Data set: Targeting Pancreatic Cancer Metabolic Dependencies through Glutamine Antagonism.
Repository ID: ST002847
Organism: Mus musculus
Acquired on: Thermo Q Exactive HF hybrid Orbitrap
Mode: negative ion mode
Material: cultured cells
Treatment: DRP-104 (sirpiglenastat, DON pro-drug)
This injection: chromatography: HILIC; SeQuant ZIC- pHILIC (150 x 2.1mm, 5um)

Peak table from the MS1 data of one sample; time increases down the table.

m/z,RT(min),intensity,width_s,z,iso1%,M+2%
91.0369,14.51,4.1e4,16,-,-,-
78.0423,14.51,3.1e4,13,-,-,-
78.0194,14.51,3.1e4,13,-,-,-
78.9707,14.53,9.8e4,15,-,-,-
94.9964,14.53,7.4e4,15,-,-,-
185.0309,14.53,6.8e4,11,-,-,-
174.9370,14.53,5.5e4,13,-,-,-
174.9885,14.53,3.6e4,12,-,-,-
282.9615,14.53,3.4e4,21,-,-,-
176.9782,14.53,3.0e4,9,-,-,-
393.1538,14.53,2.9e4,12,-,-,-
254.9876,14.53,2.9e4,17,-,-,-
157.1225,14.53,2.8e4,30,-,-,-
96.9855,14.56,1.5e5,8,-,-,-
294.8794,14.56,6.2e4,36,-,-,-
235.9124,14.56,4.2e4,36,-,-,-
175.9452,14.56,3.1e4,39,-,-,-
111.0073,14.56,3.1e4,65,-,-,-
78.0301,14.56,3.0e4,35,-,-,-
282.9521,14.56,2.8e4,16,-,-,-
121.9236,14.58,4.2e4,16,-,-,-
158.9431,14.58,2.7e4,41,-,-,-
306.9073,14.60,1.2e5,15,-,-,-
82.9529,14.60,3.7e4,80,-,-,-
118.9976,14.60,3.4e4,13,-,-,-
402.0097,14.60,2.8e4,17,-,-,-
312.8900,14.63,1.8e5,31,-,-,-
338.0652,14.63,8.0e4,15,-,-,-
89.0415,14.63,7.7e4,16,-,-,-
370.9769,14.63,5.0e4,12,-,-,-
121.9232,14.63,4.6e4,5,-,-,-
175.9460,14.63,3.6e4,25,-,-,-
78.0198,14.63,3.2e4,16,-,-,-
220.8988,14.63,2.9e4,46,-,-,-
146.0447,14.65,1.5e5,12,-,-,-
96.9515,14.65,1.2e5,4,-,-,-
126.9037,14.65,9.8e4,91,-,-,-
330.9006,14.65,4.4e4,33,-,-,-
121.9016,14.65,3.6e4,15,-,-,-
190.0349,14.65,2.9e4,17,-,-,-
149.0078,14.67,6.6e4,13,-,-,-
340.9391,14.67,3.6e4,34,-,-,-
475.0589,14.67,3.3e4,10,-,-,-
78.0431,14.67,3.0e4,6,-,-,-
154.9467,14.67,2.8e4,13,-,-,-
172.9571,14.71,7.5e4,43,-,-,-
111.0077,14.71,2.9e4,47,-,-,-
78.9703,14.73,7.4e4,14,-,-,-
94.9959,14.73,7.4e4,14,-,-,-
121.9214,14.73,4.2e4,4,-,-,-
136.8614,14.73,3.9e4,31,-,-,-
387.0437,14.73,3.7e4,12,-,-,-
121.8989,14.73,3.2e4,5,-,-,-
157.1221,14.75,3.3e4,58,-,-,-
154.9460,14.75,2.7e4,48,-,-,-
132.0288,14.75,2.7e4,14,-,-,-
236.0227,14.77,1.4e5,12,-,-,-
121.9232,14.77,3.3e4,5,-,-,-
94.9632,14.80,5.6e4,6,-,-,-
91.0369,14.80,4.1e4,6,-,-,-
191.0188,14.82,1.1e5,79,1,7,-
121.9433,14.82,3.0e4,14,-,-,-
134.8641,14.84,1.2e5,44,-,-,-
94.9624,14.84,7.6e4,22,-,-,-
91.0050,14.84,4.3e4,22,-,-,-
96.9860,14.84,4.0e4,10,-,-,-
305.5693,14.86,7.4e4,14,-,-,-
633.1249,14.86,5.6e4,18,1,28,-
74.9896,14.88,1.9e5,209,-,-,-
168.9805,14.88,1.1e5,14,-,-,-
96.9854,14.88,9.4e4,8,-,-,-
572.1452,14.88,7.9e4,19,1,27,-
114.9005,14.88,4.4e4,31,-,-,-
318.0933,14.88,4.2e4,14,-,-,-
78.0402,14.90,2.8e4,17,-,-,-
168.9802,14.92,9.2e4,14,-,-,-
165.0185,14.92,8.0e4,28,-,-,-
209.0293,14.92,3.4e4,15,-,-,-
118.9972,14.94,2.7e4,39,-,-,-
243.0613,14.97,7.6e4,13,-,-,-
588.0730,14.97,2.7e4,18,-,-,-
121.8967,14.97,2.7e4,12,-,-,-
554.1213,14.99,1.9e5,14,1,17,8
94.9960,15.01,7.2e4,18,-,-,-
121.9205,15.01,3.7e4,18,-,-,-
78.0177,15.01,2.7e4,19,-,-,-
95.9789,15.03,9.6e4,55,-,-,-
158.9432,15.03,2.7e4,39,-,-,-
78.9450,15.05,1.3e5,14,-,-,-
78.9705,15.05,1.2e5,12,-,-,-
167.0125,15.05,4.9e4,14,-,-,-
118.9503,15.05,3.9e4,32,-,-,-
89.0018,15.05,3.7e4,18,-,-,-
93.0175,15.07,3.6e4,77,-,-,-
121.8989,15.07,3.1e4,11,-,-,-
78.0180,15.07,3.0e4,12,-,-,-
80.9639,15.10,9.9e4,31,-,-,-
96.9855,15.10,7.2e4,16,-,-,-
113.0341,15.10,3.0e4,16,-,-,-
415.0381,15.10,2.8e4,9,-,-,-
78.0296,15.10,2.7e4,7,-,-,-
148.9634,15.12,1.8e5,10,-,-,-
322.9286,15.12,9.9e4,13,-,-,-
210.9713,15.12,7.2e4,15,-,-,-
165.0182,15.12,5.6e4,19,-,-,-
121.9212,15.12,4.1e4,7,-,-,-
196.9279,15.12,3.3e4,57,-,-,-
205.0343,15.12,2.8e4,15,-,-,-
352.9669,15.12,2.7e4,15,-,-,-
78.9708,15.14,1.2e5,8,-,-,-
228.9202,15.14,1.2e5,13,-,-,-
156.9353,15.14,1.2e5,12,-,-,-
78.9454,15.14,1.1e5,11,-,-,-
96.9421,15.14,7.1e4,7,-,-,-
94.9630,15.14,6.6e4,8,-,-,-
366.9258,15.14,2.9e4,15,-,-,-
167.9772,15.16,3.2e4,13,-,-,-
373.2075,15.16,2.8e4,15,-,-,-
113.0346,15.16,2.7e4,13,-,-,-
96.9761,15.18,1.1e5,18,-,-,-
96.9507,15.18,1.0e5,23,-,-,-
166.9354,15.18,5.0e4,11,-,-,-
287.9523,15.18,4.7e4,15,-,-,-
88.9714,15.18,4.4e4,11,-,-,-
78.0189,15.18,3.7e4,13,-,-,-
324.9177,15.18,3.3e4,16,-,-,-
114.9004,15.21,4.7e4,21,-,-,-
345.0231,15.21,3.4e4,15,-,-,-
79.9560,15.21,3.0e4,5,-,-,-
78.0409,15.21,2.9e4,9,-,-,-
96.9771,15.23,1.6e5,11,-,-,-
78.9451,15.23,1.1e5,8,-,-,-
96.9506,15.23,8.9e4,15,-,-,-
348.9012,15.23,4.0e4,9,-,-,-
336.8768,15.23,3.2e4,9,-,-,-
194.9354,15.25,1.8e5,5,-,-,-
273.0008,15.25,1.8e5,11,-,-,-
282.9519,15.25,1.7e5,8,-,-,-
252.9137,15.25,1.7e5,10,-,-,-
216.9176,15.25,1.5e5,10,-,-,-
96.9844,15.25,5.7e4,8,-,-,-
404.0420,15.25,4.1e4,11,-,-,-
91.0048,15.25,3.9e4,11,-,-,-
270.9243,15.25,2.8e4,9,-,-,-
306.8976,15.25,2.7e4,8,-,-,-
238.8995,15.25,2.6e4,8,-,-,-
175.9355,15.27,6.1e4,17,-,-,-
96.9242,15.27,3.5e4,5,-,-,-
174.8942,15.30,5.8e4,27,-,-,-
336.8670,15.30,5.8e4,7,-,-,-
78.0309,15.30,5.2e4,5,-,-,-
78.0197,15.30,3.6e4,5,-,-,-
97.2507,15.30,2.9e4,8,-,-,-
94.9959,15.32,6.7e4,15,-,-,-
78.0426,15.32,6.0e4,11,-,-,-
174.9778,15.32,5.9e4,30,-,-,-
78.0538,15.32,2.7e4,21,-,-,-
78.0182,15.34,8.0e4,8,-,-,-
78.0301,15.34,6.7e4,14,-,-,-
294.8854,15.34,4.1e4,18,-,-,-
84.0078,15.34,3.2e4,173,-,-,-
157.1224,15.34,3.0e4,97,-,-,-
218.9041,15.36,1.4e5,16,-,-,-
98.9720,15.36,1.0e5,12,-,-,-
78.0411,15.36,8.5e4,12,-,-,-
98.9371,15.36,7.1e4,8,-,-,-
487.6842,15.36,5.7e4,21,-,-,-
196.9716,15.36,3.9e4,10,-,-,-
78.0522,15.36,3.9e4,12,-,-,-
196.8734,15.36,3.2e4,14,-,-,-
156.9253,15.36,3.0e4,25,-,-,-
456.8062,15.39,1.2e5,14,-,-,-
96.7336,15.39,1.1e5,9,-,-,-
254.8931,15.39,9.9e4,13,-,-,-
97.1849,15.39,9.7e4,9,-,-,-
121.9220,15.39,9.4e4,16,-,-,-
94.9630,15.39,6.8e4,8,-,-,-
97.9627,15.39,6.6e4,10,-,-,-
91.0052,15.39,4.8e4,28,-,-,-
406.0135,15.39,4.7e4,12,-,-,-
97.1661,15.39,3.9e4,13,-,-,-
194.2850,15.39,3.5e4,14,-,-,-
195.5715,15.39,3.4e4,12,-,-,-
472.7796,15.39,3.1e4,10,-,-,-
121.9650,15.39,2.9e4,17,-,-,-
78.0157,15.39,2.9e4,8,-,-,-
98.9365,15.41,1.1e5,10,-,-,-
121.9006,15.41,9.9e4,6,-,-,-
78.0186,15.41,9.4e4,5,-,-,-
121.9441,15.41,8.9e4,14,-,-,-
78.0413,15.41,8.8e4,13,-,-,-
232.8822,15.41,8.4e4,16,-,-,-
196.8719,15.41,4.9e4,14,-,-,-
78.0075,15.41,4.0e4,8,-,-,-
121.8776,15.41,3.4e4,18,-,-,-
121.9664,15.41,3.2e4,17,-,-,-
121.9334,15.41,3.1e4,17,-,-,-
236.8826,15.43,1.8e5,13,-,-,-
121.9209,15.43,1.4e5,12,-,-,-
98.9725,15.43,1.2e5,17,-,-,-
121.8995,15.43,1.0e5,10,-,-,-
78.0295,15.43,7.9e4,10,-,-,-
196.9729,15.43,4.4e4,16,-,-,-
121.9462,15.43,4.2e4,10,-,-,-
78.0523,15.43,4.1e4,9,-,-,-
121.8766,15.43,3.4e4,13,-,-,-
121.9323,15.43,3.0e4,18,-,-,-
198.9263,15.43,2.8e4,13,-,-,-
576.7544,15.43,2.7e4,14,-,-,-
121.9433,15.45,9.3e4,10,-,-,-
121.9229,15.45,7.2e4,15,-,-,-
78.0185,15.45,7.0e4,5,-,-,-
314.8755,15.45,6.6e4,12,-,-,-
487.6762,15.45,5.9e4,10,-,-,-
338.8528,15.45,5.2e4,14,-,-,-
216.9659,15.45,4.4e4,18,-,-,-
78.0370,15.45,4.1e4,5,-,-,-
78.0145,15.45,4.0e4,6,-,-,-
179.0550,15.45,4.0e4,26,-,-,-
352.8313,15.45,3.9e4,16,-,-,-
121.9284,15.45,3.8e4,11,-,-,-
121.9359,15.45,3.5e4,6,-,-,-
78.0325,15.45,3.5e4,13,-,-,-
121.8918,15.45,3.1e4,9,-,-,-
121.9267,15.45,3.1e4,14,-,-,-
96.6681,15.45,3.0e4,19,-,-,-
121.9154,15.45,2.9e4,12,-,-,-
78.0352,15.45,2.9e4,13,-,-,-
101.0230,15.45,2.8e4,13,-,-,-
374.8516,15.45,2.8e4,18,-,-,-
112.0503,15.45,2.8e4,26,-,-,-
78.0466,15.45,2.7e4,12,-,-,-
121.8972,15.47,9.3e4,5,-,-,-
78.0286,15.47,7.3e4,5,-,-,-
78.0402,15.47,7.2e4,12,-,-,-
121.9188,15.47,6.5e4,9,-,-,-
121.9411,15.47,6.1e4,5,-,-,-
78.0066,15.47,3.8e4,12,-,-,-
78.0394,15.47,3.4e4,14,-,-,-
276.8750,15.47,3.0e4,14,-,-,-
308.0465,15.51,7.9e4,22,-,-,-
121.9442,15.51,6.3e4,9,-,-,-
174.9790,15.51,5.4e4,33,-,-,-
78.0313,15.51,4.7e4,8,-,-,-
121.9019,15.51,4.3e4,15,-,-,-
78.0343,15.51,2.9e4,18,-,-,-
388.9334,15.53,1.1e5,10,-,-,-
78.0416,15.53,6.0e4,5,-,-,-
78.0189,15.53,5.8e4,5,-,-,-
91.0364,15.53,4.9e4,34,-,-,-
174.8955,15.53,4.8e4,18,-,-,-
238.8903,15.53,4.1e4,8,-,-,-
78.0306,15.53,3.9e4,6,-,-,-
118.0495,15.53,3.0e4,31,-,-,-
156.9263,15.53,2.8e4,8,-,-,-
96.9765,15.56,1.3e5,10,-,-,-
442.0152,15.56,1.1e5,24,-,-,-
336.8675,15.56,6.2e4,9,-,-,-
96.9702,15.56,5.6e4,18,-,-,-
121.9455,15.56,5.4e4,6,-,-,-
78.0196,15.56,4.9e4,11,-,-,-
78.0426,15.56,4.3e4,9,-,-,-
158.9329,15.56,2.9e4,9,-,-,-
254.9027,15.58,1.7e5,27,-,-,-
216.9176,15.58,1.5e5,14,-,-,-
282.9519,15.58,1.4e5,10,-,-,-
236.8920,15.58,8.4e4,27,-,-,-
175.9360,15.58,7.0e4,13,-,-,-
121.9219,15.58,6.2e4,13,-,-,-
314.8696,15.58,4.3e4,12,-,-,-
96.7339,15.58,3.5e4,11,-,-,-
238.8997,15.60,4.0e4,17,-,-,-
158.9338,15.60,3.6e4,9,-,-,-
352.9572,15.60,2.9e4,9,-,-,-
121.9242,15.62,5.0e4,12,-,-,-
336.8766,15.62,4.3e4,12,-,-,-
78.0437,15.62,3.3e4,22,-,-,-
194.9356,15.64,1.9e5,10,-,-,-
270.9244,15.64,6.2e4,17,-,-,-
604.0675,15.64,4.7e4,17,-,-,-
348.9015,15.66,8.7e4,16,-,-,-
330.8907,15.66,4.8e4,13,1,14,14
288.9486,15.66,4.8e4,19,-,-,-
404.0423,15.66,4.3e4,20,-,-,-
254.9898,15.68,4.4e4,13,-,-,-
158.9428,15.71,3.1e4,9,-,-,-
79.9562,15.73,2.9e4,12,-,-,-
80.9640,15.75,9.1e4,15,-,-,-
96.9852,15.75,6.8e4,15,-,-,-
91.0367,15.75,4.3e4,42,-,-,-
174.9875,15.75,2.8e4,25,-,-,-
314.8793,15.77,8.2e4,45,-,-,-
158.9431,15.77,4.4e4,16,-,-,-
304.0776,15.77,3.7e4,12,-,-,-
296.8685,15.77,3.1e4,44,-,-,-
236.9019,15.80,1.6e5,44,-,-,-
133.0130,15.80,7.8e4,124,-,-,-
94.9959,15.82,6.7e4,8,-,-,-
80.9639,15.84,8.8e4,9,-,-,-
154.9464,15.84,6.5e4,14,-,-,-
87.0075,15.84,4.5e4,11,-,-,-
482.9595,15.87,6.7e4,48,1,14,-
175.0242,15.87,5.4e4,11,-,-,-
226.9409,15.87,5.2e4,23,-,-,-
336.8865,15.87,3.5e4,62,-,-,-
194.9456,15.89,1.4e5,48,-,-,-
190.9696,15.89,7.0e4,5,-,-,-
179.0553,15.91,3.3e4,27,-,-,-
74.0236,15.93,5.1e4,42,-,-,-
205.0342,15.93,3.0e4,37,-,-,-
78.0407,15.93,2.9e4,8,-,-,-
116.9271,15.95,2.7e4,47,-,-,-
191.0660,15.98,2.0e5,12,-,-,-
121.8982,15.98,3.4e4,9,-,-,-
372.9696,15.98,3.2e4,29,-,-,-
272.0878,15.98,2.7e4,27,-,-,-
89.0415,16.00,8.4e4,100,-,-,-
78.0414,16.00,2.9e4,25,-,-,-
162.9585,16.00,2.9e4,24,-,-,-
80.9640,16.02,8.1e4,5,-,-,-
121.9200,16.02,4.5e4,15,-,-,-
110.9861,16.02,3.7e4,18,-,-,-
136.8620,16.02,3.1e4,18,-,-,-
147.0286,16.02,2.9e4,41,-,-,-
198.9170,16.04,8.3e4,62,-,-,-
91.0054,16.06,4.5e4,37,-,-,-
494.9572,16.06,3.6e4,53,-,-,-
294.9925,16.09,1.2e5,36,-,-,-
126.9037,16.09,9.5e4,37,-,-,-
87.0075,16.09,8.1e4,13,-,-,-
121.8984,16.09,3.4e4,5,-,-,-
313.0433,16.09,3.2e4,56,-,-,-
179.0551,16.09,3.2e4,69,-,-,-
293.9962,16.09,3.0e4,28,-,-,-
173.0083,16.11,1.6e5,30,-,-,-
128.0349,16.11,3.0e4,9,-,-,-
190.9692,16.13,7.4e4,10,-,-,-
96.9857,16.13,6.4e4,28,-,-,-
91.0364,16.13,4.5e4,10,-,-,-
121.9424,16.13,3.7e4,23,-,-,-
111.0285,16.13,3.5e4,12,-,-,-
220.8989,16.13,2.8e4,65,-,-,-
174.9884,16.13,2.7e4,17,-,-,-
167.0565,16.13,2.6e4,42,-,-,-
94.9964,16.15,8.3e4,16,-,-,-
85.0283,16.15,5.2e4,57,-,-,-
147.0292,16.15,2.7e4,20,-,-,-
87.0075,16.17,8.9e4,5,-,-,-
330.9006,16.17,5.7e4,86,-,-,-
638.0286,16.17,5.3e4,20,1,17,-
235.9124,16.17,4.5e4,84,-,-,-
121.9204,16.17,4.2e4,9,-,-,-
286.0123,16.17,3.1e4,57,-,-,-
78.0177,16.17,3.1e4,9,-,-,-
276.8944,16.19,4.4e4,74,-,-,-
318.5106,16.19,3.3e4,18,-,-,-
121.9425,16.19,3.3e4,5,-,-,-
422.0864,16.22,3.9e4,12,1,19,-
236.9095,16.22,2.8e4,84,-,-,-
191.0679,16.24,1.4e5,5,-,-,-
112.0108,16.24,3.2e4,29,-,-,-
216.9275,16.26,1.0e5,74,-,-,-
87.0075,16.26,8.3e4,8,-,-,-
94.9628,16.26,8.0e4,7,-,-,-
307.0790,16.26,4.1e4,107,-,-,-
304.0600,16.26,3.3e4,22,-,-,-
78.0170,16.26,2.9e4,8,-,-,-
78.0397,16.26,2.9e4,11,-,-,-
294.8795,16.28,6.4e4,80,-,-,-
118.9503,16.28,5.5e4,68,-,-,-
78.9452,16.28,4.2e4,15,-,-,-
93.0176,16.28,3.5e4,47,-,-,-
174.9043,16.28,2.9e4,74,-,-,-
195.9990,16.28,2.6e4,40,-,-,-
96.9510,16.30,6.0e4,33,-,-,-
132.8666,16.33,1.9e5,105,-,-,-
96.9853,16.33,5.3e4,16,-,-,-
174.9369,16.33,3.7e4,11,-,-,-
308.0566,16.35,6.9e4,114,-,-,-
121.9212,16.35,4.1e4,19,-,-,-
114.9005,16.35,3.4e4,36,-,-,-
121.9435,16.35,3.3e4,16,-,-,-
78.0180,16.35,2.9e4,15,-,-,-
87.0075,16.37,6.6e4,67,-,-,-
154.9643,16.37,4.1e4,13,-,-,-
136.8614,16.37,3.3e4,61,-,-,-
117.0180,16.39,9.0e4,12,-,-,-
78.0401,16.39,2.9e4,13,-,-,-
78.0411,16.42,2.9e4,11,-,-,-
94.9626,16.44,8.5e4,9,-,-,-
196.9280,16.44,5.8e4,208,-,-,-
91.0050,16.44,4.4e4,44,-,-,-
127.9826,16.44,2.8e4,32,-,-,-
117.0183,16.48,5.0e4,9,-,-,-
128.0352,16.48,3.5e4,13,-,-,-
404.1298,16.50,3.5e4,12,-,-,-
80.9640,16.53,8.3e4,32,-,-,-
94.9965,16.53,7.9e4,22,-,-,-
419.0871,16.53,5.5e4,33,-,-,-
169.0975,16.53,3.0e4,52,-,-,-
